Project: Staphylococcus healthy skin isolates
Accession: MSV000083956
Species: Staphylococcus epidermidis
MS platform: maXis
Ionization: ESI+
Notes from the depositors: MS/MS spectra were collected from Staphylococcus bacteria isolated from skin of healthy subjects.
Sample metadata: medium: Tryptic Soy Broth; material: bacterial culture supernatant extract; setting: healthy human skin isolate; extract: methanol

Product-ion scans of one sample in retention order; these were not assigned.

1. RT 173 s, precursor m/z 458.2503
m/z|Relative intensity
116.0648|420
118.0911|221
171.1106|235
185.0916|190
187.1122|267
196.0672|200
197.1197|506
199.0887|192
201.1213|425
203.1164|275
213.0680|187
215.0967|197
215.1385|935
216.1358|250
226.1252|212
229.1193|258
229.1549|999
230.1186|325
230.1535|200
244.1280|246
245.1202|274
260.1762|173
263.1105|180
328.1555|189
360.1645|185
360.1890|272
439.2644|200
456.2251|184

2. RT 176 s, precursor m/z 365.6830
m/z|Relative intensity
104.0537|48
116.0682|97
120.0653|136
147.1131|110
156.0780|44
167.0802|850
168.0856|91
169.1258|33
172.1081|43
215.0835|154
215.1394|39
217.1348|201
219.1466|45
221.1051|45
226.1569|69
227.1574|35
229.1533|185
238.1300|45
243.0803|135
244.1028|41
244.1644|999
245.1302|180
245.1697|138
247.1410|46
268.1690|32
290.1521|35
296.1670|35
340.1313|98

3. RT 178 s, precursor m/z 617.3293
m/z|Relative intensity
116.0728|124
120.0803|117
152.0825|165
155.0806|131
183.1489|386
211.1452|337
217.1391|244
229.1495|266
230.1161|254
244.1285|347
245.1375|495
247.1540|262
263.1387|203
265.1661|158
273.1360|757
274.1417|143
275.1453|132
293.1617|877
316.1867|502
326.2100|235
341.1827|409
360.1906|141
365.2201|174
417.2114|112
598.3362|357
599.3476|149
615.3422|212
617.3329|999

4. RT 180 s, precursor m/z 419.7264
m/z|Relative intensity
86.0996|134
116.0697|118
120.0726|65
133.0597|72
155.0836|72
173.1265|66
183.1484|186
184.1538|41
213.0878|53
217.1296|119
218.1403|53
226.1152|44
229.1516|57
230.0751|51
230.1119|999
231.1016|416
240.1253|59
240.1785|53
244.1206|44
245.1257|149
251.1447|51
252.1335|107
261.1389|55
300.1875|45
337.2254|168
338.2222|44
365.2141|152
366.2087|45

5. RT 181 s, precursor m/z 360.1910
m/z|Relative intensity
116.0481|72
116.0678|70
141.1382|62
170.0622|60
171.0975|81
173.1306|64
175.0848|70
183.1222|79
183.1466|127
184.0718|71
185.0846|81
186.1224|61
189.1125|101
194.1226|62
198.1060|62
203.1027|105
215.1195|75
227.1736|75
230.1532|140
243.1239|66
244.1182|83
263.1427|526
314.1618|81
324.1463|71
341.1774|91
342.2143|147
358.2130|153
360.1902|999

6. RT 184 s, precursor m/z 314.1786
m/z|Relative intensity
86.0965|119
87.0935|55
109.0782|39
110.0692|40
120.0639|43
120.0823|119
127.0766|48
132.1003|52
155.0784|179
158.0989|96
172.0983|41
194.1135|56
217.1337|999
218.1345|407
229.1517|536
230.1377|43
230.1513|44
245.1277|908
246.1246|192
249.1304|43
252.1299|163
253.1389|41
256.1304|47
257.1254|58
259.1250|41
285.1319|42
298.1886|55
302.1450|217

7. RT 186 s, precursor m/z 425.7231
m/z|Relative intensity
86.0968|58
91.0518|42
120.0772|88
132.0811|44
133.0570|36
145.0492|36
183.1497|35
201.1376|233
213.0790|111
213.1400|38
215.1370|578
218.1310|45
222.1153|36
229.1036|36
229.1322|176
229.1618|82
230.0393|36
230.1116|999
231.0879|75
231.1129|91
235.1083|103
244.1271|134
257.1270|464
258.1690|35
263.1019|81
298.2002|48
377.2219|38
411.2076|142

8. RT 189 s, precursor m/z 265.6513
m/z|Relative intensity
86.0938|999
120.0874|301
127.0676|180
127.0853|617
127.1498|37
128.0907|406
130.0469|200
132.1079|47
155.0741|494
156.0793|264
158.0641|125
183.1508|224
199.1219|37
217.1376|484
228.0977|180
229.1044|44
247.1425|169
254.1249|200
256.1153|112
256.1528|125
258.1501|125
261.1231|183
262.1362|115

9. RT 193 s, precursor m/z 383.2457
m/z|Relative intensity
87.0985|191
116.0728|343
117.0747|182
118.0830|204
147.0687|321
155.0703|161
162.0931|250
183.1539|223
185.1647|541
197.1330|357
211.1436|294
213.1597|512
217.0920|155
218.1383|191
221.1298|158
227.1425|180
229.1593|403
239.1235|191
244.1294|999
277.1515|182
281.2095|234
294.1468|158
310.2101|411
310.6946|223
323.2010|161
326.1973|286
326.2438|378
373.2003|158

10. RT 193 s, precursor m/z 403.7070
m/z|Relative intensity
110.0663|119
116.0700|524
120.0611|92
120.0801|317
126.1010|85
130.0754|107
134.0725|90
141.1011|85
148.0582|210
169.0973|245
217.1330|252
219.1484|150
229.1565|240
230.1592|84
244.1017|97
244.1719|129
245.0697|85
245.1104|999
246.1120|127
248.1428|90
251.1497|94
288.1716|129
289.1505|91
316.1731|117
318.1868|106
365.1890|115
366.1845|135
402.1758|144

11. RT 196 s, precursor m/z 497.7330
m/z|Relative intensity
101.0719|34
116.0705|999
117.0730|73
120.0750|39
136.0769|174
171.1486|87
185.0561|65
199.1416|44
215.1393|32
217.1185|208
226.0778|42
229.1570|38
230.0767|67
230.1149|61
233.1281|73
244.0931|49
245.1283|66
247.1053|84
248.0879|32
261.1207|73
261.1579|39
279.1310|61
342.1781|42
358.1387|109
359.1169|105
376.1838|178
377.1937|53
488.1840|32

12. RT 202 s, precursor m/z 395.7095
m/z|Relative intensity
86.0991|249
116.0714|377
120.0773|285
136.0794|109
155.0824|330
166.0634|103
183.1447|136
217.1319|721
227.1052|151
229.1528|999
230.1535|175
233.1266|353
234.1343|100
237.1347|129
245.1285|550
246.1277|167
252.1493|106
257.1245|106
261.1263|449
284.1345|118
286.1788|308
287.1771|126
290.1515|166
318.1382|160
330.1576|111
371.2167|134
376.1818|116
383.2238|293

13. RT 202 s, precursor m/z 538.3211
m/z|Relative intensity
116.0703|370
120.0822|96
147.0741|122
169.1368|132
195.1078|112
197.1302|103
200.1414|120
211.1440|80
213.1246|135
214.1231|101
215.1382|999
217.1455|104
228.1341|163
229.1546|321
230.1088|97
231.1610|106
269.1629|85
284.1282|92
310.2144|81
324.1877|109
326.2012|214
327.2223|88
328.2212|262
329.2329|101
351.1706|92
409.2130|86
536.2614|111
538.3269|235

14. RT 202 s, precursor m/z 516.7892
m/z|Relative intensity
116.0694|269
118.0820|39
120.0822|56
171.1482|204
181.0974|41
199.1431|183
200.1450|95
211.1441|47
217.1306|67
223.1547|46
227.1047|133
228.1025|68
229.1205|74
229.1509|108
230.1216|48
244.1317|37
245.1119|999
246.1157|358
247.1205|58
338.1846|40
342.1763|95
343.1831|66
344.1812|209
345.1840|64
359.2117|39
455.2649|65
456.2723|39
516.7920|40

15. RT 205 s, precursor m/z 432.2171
m/z|Relative intensity
76.0418|38
102.0402|43
116.0748|108
120.0808|999
121.0829|77
141.0987|85
169.0946|107
183.1121|43
199.1102|53
201.0860|38
211.1476|49
217.1301|61
223.1046|380
224.1097|52
226.1178|66
227.1042|197
228.1212|39
229.1152|57
229.1533|162
245.1282|114
264.1433|47
298.1710|50
316.1620|43
322.1663|41
325.1820|38
326.1768|72
397.2047|47
413.2206|55

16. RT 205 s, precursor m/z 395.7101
m/z|Relative intensity
116.0688|203
120.0817|110
166.0600|77
166.0875|68
179.0867|72
183.1277|64
183.1532|60
197.1267|57
209.1415|83
210.1461|62
217.1314|97
229.1548|999
230.1588|74
231.1644|82
233.1292|97
237.1343|273
245.1306|73
251.1527|61
252.1551|91
253.0687|80
261.1267|158
279.1422|102
296.1823|59
297.1845|58
350.1879|67
350.2185|172
376.2019|97
390.1961|71

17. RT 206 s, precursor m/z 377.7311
m/z|Relative intensity
104.0544|70
116.0715|427
132.1026|70
138.1267|71
169.1336|110
176.1121|58
183.1492|179
197.1255|106
217.1380|86
225.1648|117
229.1543|999
230.1494|82
235.1053|60
247.0713|62
263.0368|76
263.1444|341
265.1543|63
282.1958|138
290.1398|154
294.1797|67
295.1870|64
296.1964|268
312.6793|77
334.2069|59
360.1706|71
360.1960|136
361.2035|58
376.1985|83

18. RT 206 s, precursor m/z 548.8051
m/z|Relative intensity
116.0684|64
136.0738|72
144.1053|71
171.1147|147
181.0998|56
183.1449|141
195.1158|67
200.1350|56
217.1336|177
229.1523|345
230.1112|782
231.0981|198
235.1384|81
243.1740|133
244.1083|56
244.1334|62
245.1129|999
246.1193|113
263.1387|145
271.1615|74
271.1798|68
337.2224|202
342.1807|181
358.2104|78
365.2213|61
427.2632|101
455.2649|102
472.2871|57

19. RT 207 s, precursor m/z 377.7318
m/z|Relative intensity
86.0988|41
102.0479|30
116.0679|106
118.0725|33
136.0751|39
166.0879|30
169.1307|53
175.1139|30
182.1626|39
183.1479|67
197.1058|51
225.1655|41
229.1538|999
230.1131|40
230.1570|144
245.1285|41
263.1338|75
265.1629|49
282.1899|118
290.1412|77
296.1926|41
300.1232|51
312.1957|36
360.1891|48
362.2219|49
367.2660|37
376.1527|33
377.7297|49

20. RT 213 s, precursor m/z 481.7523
m/z|Relative intensity
115.0865|49
116.0730|67
120.0802|999
121.0844|182
143.1198|109
169.0946|86
171.1113|241
199.1049|59
215.1365|61
217.1329|233
223.1052|959
224.1090|112
226.1164|66
227.1022|298
228.1028|98
229.1537|235
245.1268|325
246.1317|54
247.1401|51
268.1640|110
322.1754|51
326.1708|171
327.1796|58
387.2397|52
415.2352|110
444.2458|52
471.2221|99
479.2659|60

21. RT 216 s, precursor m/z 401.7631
m/z|Relative intensity
100.0616|52
110.0676|59
117.0748|49
156.0759|53
166.0588|127
178.1348|94
184.1544|48
211.1419|54
221.1033|62
223.1570|118
229.1528|999
230.1573|207
233.1377|85
234.1206|132
241.1065|68
244.1353|51
245.1097|73
251.1449|480
252.1506|64
261.1363|93
266.1513|50
324.2240|51
356.7108|67
362.1772|74
364.2288|141
365.2516|76
376.1962|203
377.2023|51

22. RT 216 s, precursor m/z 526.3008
m/z|Relative intensity
116.0688|94
171.0900|165
172.0962|45
181.0975|78
184.0973|48
197.1304|56
215.1365|216
216.1424|40
227.1052|50
227.1547|201
228.1528|46
229.1184|52
229.1533|215
244.1377|42
250.1624|42
255.1287|49
263.1320|47
268.1422|66
284.1714|77
286.1959|49
312.1727|124
326.1980|41
349.2161|48
395.2283|194
396.2397|52
413.2195|197
524.2936|56
526.3005|999

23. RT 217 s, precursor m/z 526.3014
m/z|Relative intensity
86.0934|140
116.0716|304
158.0828|186
165.0580|109
171.0937|132
182.0842|115
184.1074|115
195.1089|126
215.1340|480
227.1301|116
227.1571|210
229.1564|788
230.1119|185
230.1613|166
244.1281|352
245.1317|112
263.1385|183
267.1488|187
279.1483|109
310.2161|130
312.1694|232
326.1460|109
326.2054|239
380.2001|129
395.2360|343
396.2374|107
413.2167|116
526.2978|999

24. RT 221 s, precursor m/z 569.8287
m/z|Relative intensity
116.0729|159
118.0830|139
132.1039|188
167.1191|126
171.1478|130
183.1520|238
199.1070|239
199.1466|264
201.1244|126
213.1578|119
215.1402|112
217.1293|193
226.1199|153
227.1027|276
227.1752|156
228.1049|125
229.1510|999
230.1130|401
230.1473|141
245.1135|909
246.1188|134
252.1350|188
340.1801|124
342.1823|126
344.1814|126
358.1988|786
427.2722|162
455.2609|273

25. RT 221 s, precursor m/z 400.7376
m/z|Relative intensity
110.0714|79
116.0227|87
116.0688|999
117.0791|56
118.0885|55
172.0553|56
175.1059|156
178.0553|65
182.0848|72
197.1346|61
212.1378|54
213.0681|74
229.1558|82
235.1637|66
241.1196|60
244.1281|75
244.1613|67
274.1283|52
287.1404|57
302.1424|115
331.1900|61
334.1595|78
334.1888|156
362.1782|286
363.1851|100
376.1912|59
398.2188|94
399.2032|69

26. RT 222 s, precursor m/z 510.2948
m/z|Relative intensity
86.0560|56
111.0959|65
116.0689|300
148.0547|84
185.1667|59
199.1470|60
215.1385|80
217.1391|82
219.0759|63
229.1411|146
234.1238|69
240.1434|63
245.1113|154
254.1482|70
260.0948|59
264.1368|104
266.0928|82
282.0470|92
282.1441|999
283.0634|55
283.1454|198
326.2103|86
367.2334|263
395.2267|742
396.1872|59
396.2271|275
438.2734|86
510.2899|183

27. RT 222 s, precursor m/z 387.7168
m/z|Relative intensity
106.0564|143
116.0705|229
119.0739|107
153.0614|107
155.0809|199
175.1058|112
175.1182|103
176.1373|114
186.0928|144
187.1389|107
195.0896|93
201.1237|141
203.1116|99
215.1307|144
217.1395|111
218.1351|111
229.1561|999
230.1581|326
231.1889|120
245.1329|316
302.1679|119
303.1656|107
322.1575|128
326.1925|104
330.1143|96
370.1592|106
386.1630|107
386.2112|155

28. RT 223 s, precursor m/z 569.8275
m/z|Relative intensity
116.0679|120
132.1007|111
171.1478|181
197.1238|107
199.1039|153
199.1416|139
209.0953|93
211.1483|81
213.1595|208
215.1362|81
217.1293|90
227.1061|171
229.1285|84
229.1559|533
230.0865|97
230.1152|213
242.1496|83
244.1297|516
245.1140|999
246.1195|110
312.2269|186
340.1893|85
342.1803|260
358.1942|719
359.1999|131
427.2693|202
455.2562|195
555.3352|97

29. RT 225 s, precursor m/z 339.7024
m/z|Relative intensity
105.0339|66
116.0707|757
117.0423|37
117.0736|58
166.0375|42
168.0812|57
169.0805|69
183.0913|69
185.1063|121
186.1123|94
195.0900|104
195.1119|59
197.1087|61
212.1186|999
213.1209|193
221.1114|50
223.0910|127
224.0617|48
227.0797|51
231.0789|39
238.1246|42
258.1365|41
280.1790|102
310.2090|48
325.1418|128
325.1992|331
326.2213|52
327.2020|46

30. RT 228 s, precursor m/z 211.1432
m/z|Relative intensity
149.0524|126
183.1440|18
209.1639|88
211.1409|999

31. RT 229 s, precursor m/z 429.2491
m/z|Relative intensity
116.0703|225
117.0781|119
154.1617|154
156.0652|190
159.0902|138
166.0887|135
171.1539|107
184.1200|146
197.1655|109
204.1339|105
214.0797|138
215.1440|235
216.1381|131
227.1550|230
229.1271|148
229.1494|222
240.1551|129
242.1161|140
244.1290|233
295.1704|105
298.1705|584
299.1251|144
299.1805|115
304.1700|109
312.1394|142
316.1736|206
332.1496|109
429.2445|999

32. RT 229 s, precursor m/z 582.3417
m/z|Relative intensity
116.0689|193
147.0712|111
154.0858|73
183.1476|165
184.1567|77
211.1437|301
227.1124|121
229.1547|289
230.1134|191
230.1565|83
231.1240|753
232.1217|80
244.1285|999
245.1061|164
246.1322|91
259.1206|292
263.1417|107
284.1348|94
310.2137|93
326.2071|310
327.2072|102
360.1923|115
371.2257|78
455.2457|75
469.2683|125
553.3404|169
554.3224|110
579.2397|121

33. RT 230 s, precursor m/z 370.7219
m/z|Relative intensity
116.0657|138
118.0871|237
132.0827|152
147.0755|152
160.1138|135
169.1354|147
174.1350|226
186.1325|138
189.0738|166
205.0971|144
212.1754|166
213.0918|141
227.1000|186
238.1027|150
244.1303|999
245.1259|164
253.1546|158
273.2012|336
274.2157|192
279.1697|183
299.1812|150
301.1827|635
302.1893|135
305.1951|127
313.1858|161
324.2380|212
349.0794|130
369.1945|217

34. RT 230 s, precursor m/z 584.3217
m/z|Relative intensity
120.0806|240
156.0984|108
183.1431|531
211.1454|362
217.1107|181
219.1045|131
223.1060|153
225.1262|105
229.1135|108
229.1558|785
230.1177|126
231.1219|381
232.1220|126
244.1265|293
245.1423|199
259.1191|608
273.1417|196
286.1816|116
314.1066|107
326.2061|999
327.2073|218
356.1841|170
360.1910|115
383.2283|171
467.2938|116
469.2568|259
535.2822|162
584.3212|264

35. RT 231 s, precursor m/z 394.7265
m/z|Relative intensity
86.0959|508
115.0788|162
116.0439|229
116.0730|329
127.0779|212
145.0929|158
183.1142|191
189.0542|225
200.1049|375
202.0905|275
207.0953|154
213.1121|142
217.1395|262
222.1207|171
229.1524|999
230.0942|175
247.1217|158
250.1391|208
251.1519|175
271.1440|200
281.0431|204
281.1306|246
304.6766|229
316.1702|171
323.1840|275
349.1965|237
351.2109|125
393.1262|246

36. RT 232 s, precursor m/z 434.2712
m/z|Relative intensity
116.0574|223
120.0831|394
132.0996|732
148.0622|226
169.1169|360
171.1138|199
176.0885|171
197.1300|999
198.1298|164
213.0920|230
213.1238|208
216.1301|168
229.1534|261
241.1901|220
245.1123|155
259.0767|161
263.1366|158
279.1456|338
281.1977|251
295.1812|515
296.2003|832
299.0948|180
330.2036|177
341.1602|220
390.1827|158
395.2517|500
395.2830|509
425.2422|192

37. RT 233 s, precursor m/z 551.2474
m/z|Relative intensity
116.0716|57
198.1142|37
200.1386|63
211.1420|77
227.1156|49
229.0862|48
229.1555|160
230.1152|195
244.1285|42
251.1379|193
277.0913|41
280.0866|39
283.1052|83
305.0930|77
323.0905|58
326.2187|50
341.1157|76
365.2078|41
394.1710|53
420.1510|136
421.1588|114
438.1656|227
439.1621|74
505.2514|85
533.2189|116
533.2432|126
534.2439|85
551.2478|999

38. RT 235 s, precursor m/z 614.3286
m/z|Relative intensity
116.0627|112
183.1508|494
199.1094|90
199.1387|142
205.1160|92
211.1454|239
229.1166|111
229.1479|158
234.0829|100
243.1242|98
245.1154|215
246.1177|102
259.1136|246
261.1355|999
263.1380|191
289.0782|112
289.1299|211
326.2065|599
327.2087|191
344.1795|273
441.2584|154
455.2643|109
472.2931|98
499.2552|111
611.3147|124
612.2883|142
612.3268|145
614.3274|355

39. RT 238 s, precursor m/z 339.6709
m/z|Relative intensity
96.0233|57
116.0456|43
116.0721|999
117.0775|33
120.0621|52
143.1128|48
166.1186|62
172.1378|38
183.1044|51
183.1499|106
184.0387|45
200.1655|55
212.0623|36
221.1173|36
231.1262|102
233.1279|68
240.0504|191
244.1022|34
258.0620|305
261.1058|43
274.2085|37
288.1020|40
291.1033|45
300.1873|42
305.1674|95
325.1385|596
325.2656|54
326.1464|139

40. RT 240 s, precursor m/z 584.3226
m/z|Relative intensity
116.0664|170
117.0720|121
183.1438|130
184.1503|86
211.1423|531
212.1500|93
229.1511|279
231.1190|567
232.1219|195
235.0763|85
241.1610|85
242.1471|91
259.1192|497
260.1188|157
263.1401|248
326.2037|999
327.2125|339
342.1352|91
344.1786|243
345.1786|92
356.1508|179
356.1767|221
358.1906|83
360.1901|270
469.2569|239
470.2344|84
528.2783|101
584.3229|214

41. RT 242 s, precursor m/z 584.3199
m/z|Relative intensity
101.0744|240
116.0728|487
183.1524|270
185.1660|250
211.1428|566
226.1178|267
227.0986|201
229.1174|234
229.1517|476
230.1133|280
231.1264|699
235.1255|196
244.1293|220
245.1175|582
258.1084|182
259.1194|444
263.1211|256
323.1556|185
326.2030|999
327.2151|406
344.1880|332
356.1811|240
360.1671|182
372.2138|278
390.1008|201
469.2553|506
581.3380|180
584.3216|397

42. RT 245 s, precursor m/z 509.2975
m/z|Relative intensity
116.0680|120
172.0905|36
183.1502|45
184.0940|41
211.1414|56
229.1580|106
244.0905|34
245.1146|47
254.1614|85
255.1097|83
268.0770|39
281.0398|50
281.1512|999
282.1492|86
283.1085|55
303.1214|41
326.1970|116
356.0185|50
366.2148|40
366.2467|145
377.1487|36
378.1941|53
388.2425|42
394.2314|550
395.2352|87
396.2655|41
439.2812|36
509.2962|211

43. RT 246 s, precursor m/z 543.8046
m/z|Relative intensity
116.0706|999
117.0766|55
120.0498|89
155.0856|46
159.0885|45
188.1222|45
190.0600|58
190.0999|62
211.1435|103
213.1530|45
215.1350|53
226.1116|79
229.1118|52
229.1553|328
233.1454|98
245.0989|99
245.1352|71
313.1683|45
318.1915|53
342.1647|59
358.1653|58
358.1950|45
367.1769|47
375.1167|63
392.1594|57
473.2596|52
505.2583|48
507.4989|45

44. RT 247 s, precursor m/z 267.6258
m/z|Relative intensity
90.0352|132
90.0582|235
110.0723|728
123.1177|207
130.8826|132
167.0266|168
167.0606|999
185.0692|739
195.0591|200
205.0490|235
209.1146|178
213.0408|136
215.0638|232
221.1288|239
223.1605|189
227.1153|418
234.1281|185

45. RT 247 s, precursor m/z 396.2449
m/z|Relative intensity
116.0664|329
177.0365|150
178.0405|159
195.0872|180
197.0088|144
200.0716|165
212.1139|248
213.0501|180
213.1199|144
214.1268|257
229.1513|999
234.1156|138
238.1237|135
247.1164|144
264.0548|159
265.0503|123
280.1576|332
280.1807|191
281.1553|161
292.2336|132
308.1404|404
324.2330|212
326.1096|123
331.2076|176
334.1296|150
337.1708|185
348.1687|170
353.2008|329

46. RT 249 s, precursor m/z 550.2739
m/z|Relative intensity
116.0700|262
136.0735|142
156.0970|155
156.1222|135
188.1091|219
200.1392|193
211.1378|173
212.1038|163
215.1406|178
229.1553|615
230.1103|999
231.1173|160
242.1166|168
247.0789|147
252.1344|153
323.1438|165
326.2054|229
365.2281|325
368.1406|234
373.1536|135
375.2622|178
384.1741|142
400.1772|163
440.2526|175
497.2760|145
543.2685|173
547.3029|135
548.3609|160

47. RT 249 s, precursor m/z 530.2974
m/z|Relative intensity
116.0686|110
188.0952|98
197.1344|125
201.0830|135
226.1069|108
228.1653|145
229.1539|999
230.1564|360
235.0878|121
241.0504|131
255.1160|100
259.1182|114
261.1622|110
294.1800|102
301.1622|102
302.1472|198
305.0655|98
340.0675|100
352.0688|106
354.1390|123
376.2281|161
378.1589|118
384.1830|129
387.2057|133
399.2057|208
408.1738|102
454.1740|98
530.2931|580

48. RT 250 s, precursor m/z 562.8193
m/z|Relative intensity
87.1044|202
118.0806|185
155.0809|232
166.0620|209
169.1281|562
171.1505|999
183.1529|219
199.1479|380
201.0736|249
204.1151|198
211.1799|232
217.1339|289
227.0921|316
229.1545|794
230.1795|225
245.1259|202
262.1392|212
283.1133|225
305.1480|192
344.1840|669
345.1891|336
358.2054|202
365.1925|222
375.2343|198
403.1666|219
425.2421|222
472.2381|367
560.3030|313

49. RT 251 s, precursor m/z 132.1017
m/z|Relative intensity
79.0265|38
86.0939|351
87.0975|149
113.0983|166
132.1035|999

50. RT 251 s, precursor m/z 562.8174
m/z|Relative intensity
116.0708|679
167.1127|241
171.1461|509
199.0955|355
199.1433|782
211.1462|237
217.1341|446
219.1078|225
220.1483|257
227.1039|573
229.1514|999
230.1142|284
245.1232|442
245.1560|411
288.1886|284
321.0917|288
321.1343|241
322.1840|241
341.1617|237
344.1838|778
345.1901|253
346.1956|407
360.1721|320
404.1978|292
410.0840|383
428.2723|225
466.2235|367
560.2868|280

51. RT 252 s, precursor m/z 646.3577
m/z|Relative intensity
101.0711|94
166.0843|109
180.0718|104
181.0418|95
198.0787|95
213.1197|128
229.1329|113
229.1593|162
230.1131|179
244.1223|134
247.1186|106
259.1769|241
261.1210|113
263.1377|389
264.1533|104
279.1384|122
287.1742|116
322.1447|97
348.1920|280
360.1440|101
360.1888|999
361.1902|131
362.1874|144
364.0817|103
389.2113|115
583.3207|162
612.3018|110
646.3593|325
